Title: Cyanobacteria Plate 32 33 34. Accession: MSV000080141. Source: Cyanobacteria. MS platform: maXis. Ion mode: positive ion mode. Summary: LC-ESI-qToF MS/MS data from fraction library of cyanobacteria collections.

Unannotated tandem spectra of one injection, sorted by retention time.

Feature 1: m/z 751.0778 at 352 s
m/z 751.0758/999|749.0764/747|421.1984/430|669.1518/316|223.1487/297|241.1585/296|670.1514/260|425.0985/238|297.1846/153|279.1776/136|157.0993/129|239.1457/114|481.2173/114|361.1777/112|379.1840/110|407.0768/110|185.0936/109|181.0977/108.

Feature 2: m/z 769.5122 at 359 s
m/z 396.2497/999|397.2532/292|269.1501/243|398.2566/77|769.5114/48.

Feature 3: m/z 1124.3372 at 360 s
m/z 396.2511/999|397.2528/282|269.1505/106|751.0860/56|398.2527/49|669.1560/44|421.2015/42|749.0800/42.

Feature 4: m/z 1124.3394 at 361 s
m/z 396.2513/999|397.2546/450|401.2281/204|269.1520/110|421.1962/60|270.1528/59|402.2379/57|609.1268/55|251.1639/53|749.0774/46|337.1044/46|398.2580/43.

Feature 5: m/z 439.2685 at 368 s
m/z 221.1901/999|439.2676/215|123.0793/159|207.1774/143|222.1935/124|319.2280/123|161.1006/104|123.1164/90|227.2049/79|109.0660/78|179.1428/70|437.2208/61|213.0767/57|163.1457/49|179.1108/49|277.2093/43|320.2269/42|421.2566/41.

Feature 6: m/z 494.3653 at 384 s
m/z 127.0753/999|367.2956/752|492.4048/513|461.3375/432|368.2959/390|494.3630/385|254.2084/279|157.0422/257|308.2514/243|188.0559/239|456.3714/222|462.3528/213|393.1891/201|367.3509/196|341.2135/191|336.2518/179|359.2201/170|443.3327/154.

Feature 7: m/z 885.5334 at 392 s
m/z 479.2619/999|480.2644/279|429.2606/219|369.2402/139|461.2507/137|341.2082/75|462.2556/55|481.2675/52|430.2641/42.

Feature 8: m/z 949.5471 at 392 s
m/z 493.2774/999|494.2793/451|479.2607/427|475.2652/257|480.2612/199|341.2111/110|495.2837/93|461.2512/89|494.3394/82|492.0905/76|267.0852/72|395.1426/69|393.1933/66|379.1659/51|359.2169/47.

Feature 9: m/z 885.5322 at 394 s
m/z 479.2613/999|480.2662/258|429.2601/196|461.2523/180|369.2398/136|341.2076/130|430.2648/82|481.2656/59|462.2572/44.

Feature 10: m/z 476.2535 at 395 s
m/z 341.2079/999|461.2501/564|221.1888/275|379.1735/184|143.0311/159|439.2687/115|462.2519/112|342.2116/103|440.2719/88|327.1028/72|240.0590/70|253.0674/49|359.2177/42.

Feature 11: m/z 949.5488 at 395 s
m/z 493.2771/999|494.2798/461|479.2592/442|480.2633/167|341.2097/154|475.2644/103|495.2780/68|476.2673/56|461.2514/50|342.2093/43.

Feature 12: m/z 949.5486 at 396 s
m/z 493.2760/999|479.2618/431|494.2824/243|475.2626/170|341.2074/133|342.2137/115|480.2616/95|461.2525/64|341.1197/42.
